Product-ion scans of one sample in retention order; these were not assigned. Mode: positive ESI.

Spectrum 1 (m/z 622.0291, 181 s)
strong (>30%): 541.009
medium (5-30%): 456.990 477.990 478.993 540.005 559.020
weak (<5%): 393.970

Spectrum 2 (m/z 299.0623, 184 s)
strong (>30%): 253.069 262.983 281.074
medium (5-30%): 182.920 195.042 211.050 212.016 225.056 228.070 239.068 241.117 243.049 254.142 255.074 261.005 267.103 271.026 283.111
weak (<5%): 213.029 227.118

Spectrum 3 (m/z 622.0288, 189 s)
strong (>30%): 541.009
medium (5-30%): 476.996 477.988 478.993 540.005 559.021

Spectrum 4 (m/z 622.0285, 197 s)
strong (>30%): 541.008
medium (5-30%): 456.988 476.993 477.987 478.993 540.006 559.019

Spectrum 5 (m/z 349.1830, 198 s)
strong (>30%): 303.019 307.947 317.046 331.081
medium (5-30%): 157.020 215.095 233.072 261.155 271.248 273.142 288.985 291.131 304.144 305.009 307.107 313.015 321.019 325.907 332.202 333.002 334.011
weak (<5%): 287.142

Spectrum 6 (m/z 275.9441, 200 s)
strong (>30%): 234.877
medium (5-30%): 234.248 248.060 252.870 258.046
weak (<5%): 220.002 230.046 231.023 232.017 244.073

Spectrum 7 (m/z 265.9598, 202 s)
strong (>30%): 224.890 247.929
medium (5-30%): 222.045 224.106 234.054 238.068 249.958
weak (<5%): 220.052 242.857

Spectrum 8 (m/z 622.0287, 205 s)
strong (>30%): 541.008
medium (5-30%): 456.991 476.996 477.988 478.992 540.005 559.018

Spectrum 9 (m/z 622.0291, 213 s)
strong (>30%): 541.009
medium (5-30%): 456.990 476.997 477.989 478.993 540.006 559.018
weak (<5%): 393.970 416.975

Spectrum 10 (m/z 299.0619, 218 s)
strong (>30%): 253.004 257.839 281.083
medium (5-30%): 195.039 199.074 211.073 212.008 213.102 225.033 239.099 241.099 243.137 254.079 255.041 257.202 263.062 267.077 271.097 275.909 282.071 283.021 284.019

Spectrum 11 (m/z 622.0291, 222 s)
strong (>30%): 540.976
medium (5-30%): 456.947 477.951 478.954 539.962 558.999
weak (<5%): 476.955

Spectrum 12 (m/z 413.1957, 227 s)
strong (>30%): 244.085
medium (5-30%): 226.074 262.096 395.185

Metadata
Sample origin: Cyanobacteria
MS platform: LTQ Orbitrap Elite
Preparation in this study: LTQ Orbitrap Elite, high-resolution Orbitrap readout; targeted and DDA MS2 and MS3 with HCD and CID fragmentation.
Sample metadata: run type: standard; method: MS2 CID and HCD; material: toronamide
Study: Toronamide high-resolution MS2 and MS3
Tags: Toronamide, MS3, Fragmentation Trees
Repository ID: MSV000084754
